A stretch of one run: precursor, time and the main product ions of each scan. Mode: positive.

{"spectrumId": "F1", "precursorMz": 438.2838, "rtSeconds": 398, "mz": [84.079,98.981,111.040,149.054,155.005,155.067,157.082,266.276,267.280,284.287,285.293,364.249,371.153,419.163,420.274,435.244,438.281], "intensity": [0.03,0.04,0.03,0.04,0.09,0.15,0.03,1.00,0.27,0.23,0.04,0.06,0.05,0.04,0.05,0.03,0.11]}

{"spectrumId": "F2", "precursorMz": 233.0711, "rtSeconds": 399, "mz": [77.037,95.046,95.084,105.032,106.033,160.985,178.996,197.006,198.012,215.016,216.017,217.016], "intensity": [0.05,0.06,0.05,0.71,0.10,0.22,0.40,0.68,0.05,1.00,0.11,0.05]}

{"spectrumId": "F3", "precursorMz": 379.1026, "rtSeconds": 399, "mz": [91.051,105.030,106.032,149.055,163.070,164.073,319.184,337.194,338.198,355.202,376.715], "intensity": [0.05,0.72,0.06,0.05,1.00,0.10,0.13,0.55,0.12,0.18,0.06]}

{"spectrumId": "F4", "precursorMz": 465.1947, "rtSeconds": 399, "mz": [105.030,149.055,163.020,178.997,197.006,215.017,267.042,285.051,295.065,311.036,327.279,383.149,401.154,419.166,420.169,421.162,427.091,437.172,438.171,443.177,461.177,463.285], "intensity": [0.73,0.19,0.15,0.12,0.17,0.22,0.12,0.16,0.73,0.19,0.28,0.13,0.26,1.00,0.15,0.11,0.27,0.66,0.15,0.15,0.21,0.14]}

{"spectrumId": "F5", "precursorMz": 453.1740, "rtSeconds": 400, "mz": [105.030,145.117,155.067,157.082,163.071,172.939,197.006,215.017,313.152,317.184,331.140,332.141,337.197,351.142,369.151,371.149,387.158,419.161,420.172,423.153,451.252,453.173], "intensity": [0.08,0.02,0.06,0.03,0.04,0.03,0.01,0.02,0.03,0.01,0.16,0.03,0.04,0.02,0.02,0.02,0.01,0.02,0.02,0.02,0.02,1.00]}

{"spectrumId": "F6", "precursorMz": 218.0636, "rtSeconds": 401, "mz": [77.036,95.046,105.030,116.997,150.979,160.986,161.988,168.989,178.996,183.999,191.049,197.007,198.007,199.057,202.009,203.054,207.044,211.020,215.016], "intensity": [0.10,0.13,0.65,0.06,0.11,0.13,0.05,0.05,0.33,0.04,0.03,0.66,0.05,0.03,0.04,0.04,0.04,0.03,1.00]}

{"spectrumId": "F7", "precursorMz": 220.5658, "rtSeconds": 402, "mz": [77.036,95.046,105.030,106.034,116.996,160.987,178.996,197.007,198.010,211.024,215.015,216.021], "intensity": [0.08,0.10,0.69,0.04,0.05,0.17,0.36,0.65,0.04,0.03,1.00,0.08]}

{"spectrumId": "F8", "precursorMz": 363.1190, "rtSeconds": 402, "mz": [95.045,105.030,106.033,160.986,163.070,164.074,178.996,197.006,215.016,216.020,243.091], "intensity": [0.04,1.00,0.12,0.05,0.40,0.12,0.12,0.21,0.31,0.03,0.08]}

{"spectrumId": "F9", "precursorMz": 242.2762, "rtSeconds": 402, "mz": [77.037,95.046,105.030,106.036,135.006,160.986,163.070,178.996,179.998,197.007,198.007,215.016,216.019,233.027,242.274], "intensity": [0.09,0.09,0.61,0.05,0.03,0.16,0.04,0.40,0.03,0.60,0.07,1.00,0.10,0.04,0.07]}

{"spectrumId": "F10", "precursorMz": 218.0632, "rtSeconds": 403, "mz": [56.966,77.036,95.046,105.031,106.032,116.996,150.979,160.986,168.986,178.996,180.000,197.006,198.010,209.022,211.021,214.974,215.016,216.020], "intensity": [0.04,0.16,0.20,0.81,0.05,0.06,0.12,0.21,0.06,0.39,0.04,0.74,0.07,0.03,0.04,0.05,1.00,0.06]}

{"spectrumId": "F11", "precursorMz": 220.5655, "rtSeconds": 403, "mz": [77.036,95.046,105.030,106.035,116.996,160.986,161.992,178.996,197.006,198.010,202.008,215.016,216.020], "intensity": [0.08,0.17,0.88,0.07,0.05,0.19,0.03,0.43,0.85,0.06,0.03,1.00,0.05]}

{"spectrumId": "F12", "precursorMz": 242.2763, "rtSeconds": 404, "mz": [77.035,85.096,95.045,105.030,106.033,116.994,150.978,160.986,163.070,178.995,179.998,197.005,198.007,215.015,216.018,233.027,242.275], "intensity": [0.07,0.03,0.09,0.87,0.09,0.04,0.04,0.23,0.04,0.40,0.03,0.70,0.05,1.00,0.10,0.06,0.11]}

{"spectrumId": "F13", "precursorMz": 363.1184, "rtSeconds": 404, "mz": [95.046,105.030,106.033,160.985,163.070,164.073,178.996,197.006,215.015,216.019,243.091,319.038], "intensity": [0.04,1.00,0.12,0.06,0.40,0.11,0.14,0.24,0.33,0.03,0.13,0.03]}

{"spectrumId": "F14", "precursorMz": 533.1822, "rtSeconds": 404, "mz": [105.030,106.033,163.070,164.073,178.995,197.005,209.058,215.015,240.082,249.088,301.099,319.038,362.115,363.118,381.088,399.098,400.101,503.120,504.123,505.125,521.129,522.132], "intensity": [0.94,0.07,1.00,0.13,0.05,0.09,0.04,0.14,0.04,0.04,0.31,0.07,0.86,0.11,0.15,0.54,0.13,0.92,0.30,0.06,0.31,0.10]}

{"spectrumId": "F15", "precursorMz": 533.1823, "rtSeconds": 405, "mz": [105.029,106.033,163.070,164.073,178.996,197.005,215.015,240.083,249.088,295.075,301.099,319.037,362.115,363.119,381.088,399.098,400.101,503.120,504.123,505.125,521.129,522.132], "intensity": [0.94,0.08,1.00,0.12,0.05,0.08,0.14,0.04,0.04,0.04,0.30,0.07,0.73,0.09,0.16,0.56,0.13,0.88,0.28,0.05,0.31,0.10]}

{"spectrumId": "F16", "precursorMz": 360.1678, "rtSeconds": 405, "mz": [105.030,106.033,160.986,163.070,164.073,178.995,197.005,215.016,319.039], "intensity": [1.00,0.08,0.04,0.86,0.07,0.08,0.16,0.24,0.03]}

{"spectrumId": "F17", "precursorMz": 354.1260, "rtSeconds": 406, "mz": [77.033,95.046,105.030,106.033,163.070,199.035,215.015,303.062,337.191], "intensity": [0.05,0.04,1.00,0.10,0.38,0.08,0.04,0.04,0.04]}

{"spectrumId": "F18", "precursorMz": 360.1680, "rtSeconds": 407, "mz": [105.030,106.033,160.986,163.070,164.073,178.996,197.005,215.015,319.039], "intensity": [1.00,0.07,0.04,0.85,0.08,0.08,0.15,0.22,0.04]}

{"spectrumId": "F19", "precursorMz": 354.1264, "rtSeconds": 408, "mz": [105.030,106.035,163.071,197.007,199.040,215.017,261.094,303.062,327.167,337.195,345.184], "intensity": [1.00,0.08,0.36,0.04,0.04,0.04,0.05,0.08,0.03,0.10,0.03]}

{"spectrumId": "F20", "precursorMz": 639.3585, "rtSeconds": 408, "mz": [89.057,121.061,133.082,144.074,166.086,177.107,188.098,247.198,291.223,337.195,338.199,343.211,355.204,356.209,365.125,407.191,451.217,495.243,636.414,637.352,637.685,639.357], "intensity": [0.04,0.02,0.07,0.05,0.04,0.05,0.03,0.04,0.04,0.09,0.07,0.04,0.03,0.02,0.03,0.05,0.05,0.03,0.02,0.20,0.19,1.00]}

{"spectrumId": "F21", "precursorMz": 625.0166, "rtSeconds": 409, "mz": [89.057,133.082,144.074,166.086,177.106,407.193,451.218,477.974,495.241,539.987,557.996,622.009,622.373,622.675,622.874,623.011,623.345,625.016], "intensity": [0.04,0.07,0.04,0.03,0.05,0.04,0.05,0.03,0.04,0.10,0.03,1.00,0.04,0.21,0.03,0.40,0.10,0.96]}

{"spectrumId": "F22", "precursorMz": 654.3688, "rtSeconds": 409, "mz": [89.057,121.060,133.082,144.073,166.086,177.106,188.098,221.131,247.198,291.224,337.095,337.196,363.169,365.128,407.191,451.216,495.241,651.431,652.025,652.360,652.693,654.366], "intensity": [0.04,0.03,0.10,0.05,0.04,0.06,0.03,0.02,0.04,0.03,0.07,0.03,0.02,0.05,0.05,0.07,0.04,0.05,0.17,0.17,0.09,1.00]}

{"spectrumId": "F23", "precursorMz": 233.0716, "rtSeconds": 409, "mz": [77.036,95.046,105.031,106.034,116.998,160.987,178.996,197.006,198.011,215.017,216.020,217.070], "intensity": [0.06,0.12,0.76,0.09,0.03,0.16,0.41,0.71,0.07,1.00,0.09,0.04]}

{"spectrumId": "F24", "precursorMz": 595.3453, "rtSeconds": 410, "mz": [89.059,121.063,124.081,133.085,144.076,166.089,177.111,188.102,221.137,247.204,291.230,301.151,363.173,407.202,451.225,452.228,495.251,593.339,593.674,595.345], "intensity": [0.04,0.02,0.02,0.06,0.04,0.02,0.04,0.02,0.01,0.04,0.02,0.03,0.02,0.03,0.04,0.01,0.03,0.21,0.20,1.00]}

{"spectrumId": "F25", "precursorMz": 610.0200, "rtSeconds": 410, "mz": [89.058,121.064,133.085,144.075,166.089,177.112,188.103,247.204,267.155,291.228,363.176,407.202,408.204,451.226,495.252,539.279,606.422,607.426,608.013,608.348,610.019], "intensity": [0.04,0.02,0.06,0.03,0.02,0.04,0.01,0.03,0.02,0.02,0.01,0.03,0.01,0.05,0.03,0.01,0.04,0.02,0.20,0.19,1.00]}

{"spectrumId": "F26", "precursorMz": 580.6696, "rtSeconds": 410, "mz": [89.059,121.064,133.085,144.077,166.090,177.111,247.204,291.230,363.174,407.201,408.204,451.227,495.252,539.280,578.360,578.663,578.861,578.998,580.669], "intensity": [0.05,0.02,0.05,0.03,0.02,0.03,0.04,0.02,0.02,0.04,0.01,0.05,0.03,0.01,0.08,0.27,0.04,0.25,1.00]}

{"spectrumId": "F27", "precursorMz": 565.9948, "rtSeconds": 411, "mz": [89.059,121.064,133.085,144.076,147.079,166.088,177.110,247.204,251.078,291.229,363.174,407.201,451.225,452.230,495.251,562.397,563.397,563.988,564.323,565.993], "intensity": [0.04,0.03,0.07,0.03,0.01,0.02,0.04,0.03,0.01,0.02,0.02,0.04,0.05,0.01,0.03,0.02,0.03,0.32,0.30,1.00]}

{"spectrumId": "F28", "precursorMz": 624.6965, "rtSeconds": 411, "mz": [89.059,133.085,144.076,166.090,177.111,247.204,291.228,407.200,451.227,477.986,495.252,540.000,558.010,622.023,622.384,622.689,622.887,623.025,624.695], "intensity": [0.04,0.08,0.05,0.03,0.05,0.05,0.03,0.05,0.05,0.03,0.04,0.09,0.03,0.84,0.05,0.19,0.03,0.30,1.00]}

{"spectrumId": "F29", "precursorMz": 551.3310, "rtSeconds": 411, "mz": [89.060,121.066,133.088,144.079,147.083,166.093,177.115,247.210,251.085,277.100,291.237,363.184,407.209,451.236,452.240,495.264,549.325,549.659,551.331], "intensity": [0.05,0.03,0.06,0.03,0.02,0.01,0.04,0.04,0.02,0.02,0.02,0.02,0.05,0.06,0.02,0.04,0.41,0.34,1.00]}

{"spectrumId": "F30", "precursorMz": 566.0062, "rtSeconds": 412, "mz": [89.060,121.066,133.088,144.079,147.082,166.093,177.115,247.209,251.085,291.237,363.184,407.211,451.236,452.242,495.265,562.407,563.412,564.000,564.336,566.006], "intensity": [0.05,0.03,0.07,0.03,0.02,0.03,0.04,0.04,0.02,0.02,0.02,0.05,0.05,0.02,0.03,0.03,0.05,0.36,0.32,1.00]}

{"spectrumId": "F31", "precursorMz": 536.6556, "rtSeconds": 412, "mz": [89.061,121.067,133.088,144.080,177.114,207.056,247.209,251.083,287.151,291.235,363.184,407.210,451.236,495.263,534.347,534.650,534.847,534.983,536.655], "intensity": [0.05,0.04,0.09,0.03,0.03,0.02,0.05,0.03,0.02,0.02,0.03,0.05,0.06,0.04,0.16,0.60,0.09,0.46,1.00]}

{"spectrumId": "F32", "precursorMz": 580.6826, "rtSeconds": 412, "mz": [89.061,121.066,133.088,144.079,166.094,177.115,188.105,247.210,291.238,337.210,363.184,407.211,451.237,495.262,569.326,578.373,578.677,578.880,579.010,580.682], "intensity": [0.05,0.02,0.07,0.03,0.02,0.04,0.01,0.04,0.02,0.02,0.02,0.04,0.05,0.04,0.02,0.05,0.29,0.03,0.26,1.00]}

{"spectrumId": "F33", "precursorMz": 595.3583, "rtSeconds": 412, "mz": [89.061,121.066,133.087,144.080,147.083,166.093,177.115,247.208,277.100,291.236,363.183,407.210,451.236,495.265,592.356,593.352,593.686,595.360], "intensity": [0.04,0.02,0.07,0.03,0.01,0.02,0.03,0.04,0.01,0.03,0.01,0.04,0.04,0.02,0.03,0.21,0.18,1.00]}

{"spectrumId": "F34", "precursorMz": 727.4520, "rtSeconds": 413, "mz": [89.062,121.068,133.089,144.080,147.084,166.094,177.117,188.108,221.143,247.213,291.239,363.187,407.213,451.241,495.267,539.296,724.442,724.948,725.453,727.453], "intensity": [0.02,0.01,0.03,0.02,0.01,0.01,0.02,0.01,0.01,0.02,0.02,0.01,0.01,0.01,0.01,0.01,0.04,0.03,0.02,1.00]}

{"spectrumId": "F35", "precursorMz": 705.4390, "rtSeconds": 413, "mz": [89.061,121.068,133.089,144.081,165.095,166.095,177.117,188.109,247.211,248.216,291.240,337.212,365.145,407.212,451.240,495.268,702.430,702.932,703.435,703.936,705.438], "intensity": [0.02,0.01,0.03,0.02,0.01,0.02,0.02,0.01,0.02,0.01,0.02,0.01,0.02,0.01,0.02,0.01,0.04,0.03,0.02,0.01,1.00]}

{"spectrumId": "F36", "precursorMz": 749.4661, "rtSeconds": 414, "mz": [89.061,121.068,133.089,144.081,147.084,166.094,177.117,188.109,210.123,221.144,247.212,248.216,291.238,292.242,363.186,407.213,451.242,495.268,746.455,746.963,747.467,749.466], "intensity": [0.02,0.01,0.04,0.02,0.01,0.02,0.02,0.01,0.01,0.01,0.03,0.01,0.02,0.01,0.01,0.02,0.02,0.01,0.03,0.03,0.02,1.00]}

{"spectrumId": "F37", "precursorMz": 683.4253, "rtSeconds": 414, "mz": [89.062,121.067,133.089,144.081,166.095,177.116,188.108,221.144,247.212,291.239,363.186,366.148,407.214,451.240,495.268,680.417,680.919,681.421,681.923,683.425], "intensity": [0.01,0.01,0.03,0.01,0.01,0.02,0.01,0.01,0.02,0.01,0.01,0.01,0.01,0.01,0.01,0.05,0.04,0.02,0.01,1.00]}

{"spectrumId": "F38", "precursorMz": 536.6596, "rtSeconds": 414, "mz": [85.104,89.061,121.068,133.089,144.081,177.117,207.059,233.075,247.212,251.085,277.102,291.240,337.214,407.214,451.242,495.267,533.352,534.349,534.653,534.851,534.989,536.660], "intensity": [0.02,0.05,0.04,0.08,0.03,0.04,0.02,0.02,0.06,0.03,0.03,0.02,0.02,0.05,0.06,0.04,0.02,0.16,0.63,0.08,0.50,1.00]}

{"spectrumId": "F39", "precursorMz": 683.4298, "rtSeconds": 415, "mz": [89.062,121.069,133.090,144.082,147.085,166.096,177.118,188.109,247.213,291.241,366.151,407.216,451.243,495.270,680.420,680.924,681.426,681.924,683.429], "intensity": [0.02,0.01,0.03,0.01,0.01,0.01,0.02,0.01,0.02,0.01,0.01,0.01,0.01,0.01,0.04,0.04,0.02,0.01,1.00]}

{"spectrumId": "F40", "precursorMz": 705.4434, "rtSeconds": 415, "mz": [89.062,121.068,133.090,144.081,165.096,166.096,177.118,188.110,210.124,247.214,291.241,337.217,363.190,365.147,407.216,451.244,495.271,702.434,702.936,703.441,703.939,705.443], "intensity": [0.02,0.01,0.03,0.02,0.01,0.01,0.01,0.01,0.01,0.02,0.02,0.01,0.01,0.01,0.01,0.02,0.01,0.04,0.03,0.02,0.01,1.00]}

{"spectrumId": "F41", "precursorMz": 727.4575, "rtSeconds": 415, "mz": [89.062,121.068,133.090,144.082,165.096,166.096,177.118,188.109,210.124,221.145,247.213,291.241,407.217,451.245,495.270,539.298,724.448,724.951,725.456,727.457], "intensity": [0.01,0.01,0.03,0.02,0.01,0.01,0.02,0.01,0.01,0.01,0.02,0.02,0.01,0.02,0.01,0.01,0.04,0.03,0.01,1.00]}

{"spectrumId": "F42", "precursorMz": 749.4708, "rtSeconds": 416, "mz": [89.062,121.068,133.090,144.081,147.085,165.096,166.096,177.117,188.109,221.146,247.213,248.218,291.241,371.174,407.216,451.243,495.269,683.427,746.461,746.968,747.470,749.471], "intensity": [0.02,0.01,0.03,0.02,0.01,0.01,0.02,0.02,0.01,0.01,0.02,0.01,0.02,0.01,0.01,0.02,0.01,0.01,0.03,0.03,0.02,1.00]}

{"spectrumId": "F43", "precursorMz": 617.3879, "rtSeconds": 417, "mz": [89.062,121.068,133.090,144.082,166.096,177.118,247.214,291.241,337.115,407.215,451.244,495.271,540.020,614.379,614.881,615.381,615.885,617.388], "intensity": [0.01,0.01,0.02,0.01,0.01,0.01,0.02,0.01,0.01,0.01,0.01,0.01,0.01,0.07,0.04,0.02,0.01,1.00]}

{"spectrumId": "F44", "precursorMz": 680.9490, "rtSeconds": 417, "mz": [89.062,121.068,133.090,144.082,147.085,149.101,165.098,166.095,177.117,188.108,210.124,221.145,247.213,291.241,337.115,365.147,366.148,407.216,451.241,495.269,677.462,678.468], "intensity": [0.51,0.25,0.97,0.41,0.20,0.14,0.13,0.30,0.48,0.27,0.14,0.18,0.71,0.48,0.49,1.00,0.24,0.38,0.40,0.29,0.82,0.40]}

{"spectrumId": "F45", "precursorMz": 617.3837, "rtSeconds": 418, "mz": [89.061,121.068,133.089,144.080,166.094,177.117,247.211,291.239,319.232,337.112,407.213,451.241,495.267,540.016,614.374,614.709,614.877,615.048,615.378,617.384], "intensity": [0.01,0.01,0.02,0.01,0.01,0.01,0.02,0.01,0.01,0.01,0.01,0.01,0.01,0.01,0.06,0.01,0.04,0.01,0.02,1.00]}

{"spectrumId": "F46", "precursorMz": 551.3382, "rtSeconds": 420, "mz": [89.061,121.067,133.088,147.083,166.092,177.115,247.210,291.236,407.209,451.237,495.262,548.330,548.833,549.331,549.838,551.338], "intensity": [0.02,0.01,0.02,0.01,0.01,0.01,0.01,0.01,0.01,0.01,0.01,0.07,0.05,0.03,0.01,1.00]}

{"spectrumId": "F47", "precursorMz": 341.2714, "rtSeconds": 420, "mz": [105.035,116.987,163.030,163.079,164.080,251.090,339.218,341.272], "intensity": [0.15,0.01,0.01,0.14,0.01,0.01,0.02,1.00]}

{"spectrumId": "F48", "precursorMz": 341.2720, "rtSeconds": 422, "mz": [95.051,95.088,105.035,163.079,197.019,207.060,303.191,339.121,339.221,341.272], "intensity": [0.01,0.01,0.18,0.18,0.01,0.01,0.01,0.01,0.02,1.00]}

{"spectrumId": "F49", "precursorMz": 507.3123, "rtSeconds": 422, "mz": [89.060,121.068,133.087,177.115,233.076,240.116,247.209,277.101,287.156,353.207,371.214,401.172,407.212,451.237,463.258,483.162,495.263,504.306,504.358,504.808,505.307,507.314], "intensity": [0.02,0.02,0.03,0.02,0.01,0.01,0.02,0.01,0.01,0.01,0.01,0.01,0.01,0.01,0.01,0.01,0.01,0.10,0.02,0.08,0.05,1.00]}

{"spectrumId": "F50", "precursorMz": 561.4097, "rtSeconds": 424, "mz": [89.063,133.089,177.117,558.336,559.357,561.411], "intensity": [0.01,0.01,0.01,0.01,0.02,1.00]}

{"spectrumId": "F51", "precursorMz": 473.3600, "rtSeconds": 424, "mz": [133.091,471.306,473.361], "intensity": [0.01,0.01,1.00]}

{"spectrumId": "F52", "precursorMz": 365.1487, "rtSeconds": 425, "mz": [98.979,105.038,161.075,163.037,195.126,233.077,241.226,243.105,251.093,277.106,353.210,362.747,363.266,365.149], "intensity": [0.05,0.08,0.05,0.05,0.05,0.07,0.06,0.09,0.12,0.14,0.07,0.10,0.08,1.00]}

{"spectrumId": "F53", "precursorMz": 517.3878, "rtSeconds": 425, "mz": [133.090,177.120,515.331,515.376,517.388], "intensity": [0.01,0.01,0.02,0.01,1.00]}

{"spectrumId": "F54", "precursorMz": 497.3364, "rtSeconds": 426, "mz": [89.063,98.987,133.090,155.016,166.095,177.118,241.223,251.090,277.106,319.147,415.197,433.211,451.220,477.316,494.328,494.829,495.323,495.831,497.337], "intensity": [0.02,0.02,0.02,0.06,0.01,0.02,0.02,0.02,0.01,0.01,0.01,0.01,0.01,0.01,0.10,0.07,0.05,0.01,1.00]}

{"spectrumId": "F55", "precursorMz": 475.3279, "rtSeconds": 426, "mz": [472.320,472.820,473.366,475.328], "intensity": [0.04,0.04,1.00,0.34]}

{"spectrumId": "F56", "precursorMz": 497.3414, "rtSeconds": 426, "mz": [89.063,98.989,133.092,144.084,155.017,177.120,241.227,251.092,277.108,331.184,415.199,433.213,472.313,477.315,494.333,494.835,495.335,495.834,497.342], "intensity": [0.02,0.02,0.02,0.01,0.04,0.01,0.01,0.01,0.01,0.01,0.01,0.01,0.01,0.01,0.09,0.07,0.04,0.01,1.00]}

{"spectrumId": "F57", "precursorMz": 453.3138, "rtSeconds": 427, "mz": [71.088,85.105,89.065,133.092,177.122,207.063,233.081,241.230,251.091,275.125,277.106,321.133,353.216,371.228,385.198,428.292,450.305,450.806,451.306,451.808,453.313], "intensity": [0.01,0.01,0.02,0.02,0.01,0.02,0.02,0.01,0.02,0.01,0.02,0.01,0.01,0.03,0.01,0.02,0.23,0.15,0.06,0.01,1.00]}

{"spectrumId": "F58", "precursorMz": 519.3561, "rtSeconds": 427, "mz": [516.348,516.848,517.393,519.356], "intensity": [0.06,0.05,1.00,0.94]}

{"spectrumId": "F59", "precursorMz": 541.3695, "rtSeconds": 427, "mz": [89.064,133.092,144.084,177.121,221.148,241.228,251.093,277.109,538.364,538.863,539.362,539.671,539.862,541.370], "intensity": [0.02,0.02,0.01,0.01,0.01,0.01,0.01,0.01,0.07,0.04,0.02,0.01,0.01,1.00]}

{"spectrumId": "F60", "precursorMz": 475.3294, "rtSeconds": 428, "mz": [472.321,472.821,473.367,475.330], "intensity": [0.12,0.08,1.00,0.80]}

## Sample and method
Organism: Homo sapiens
MS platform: impact
Study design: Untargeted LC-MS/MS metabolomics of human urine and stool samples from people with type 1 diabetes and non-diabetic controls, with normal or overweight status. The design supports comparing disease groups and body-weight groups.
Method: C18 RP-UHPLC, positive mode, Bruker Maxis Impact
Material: Stool
Dataset: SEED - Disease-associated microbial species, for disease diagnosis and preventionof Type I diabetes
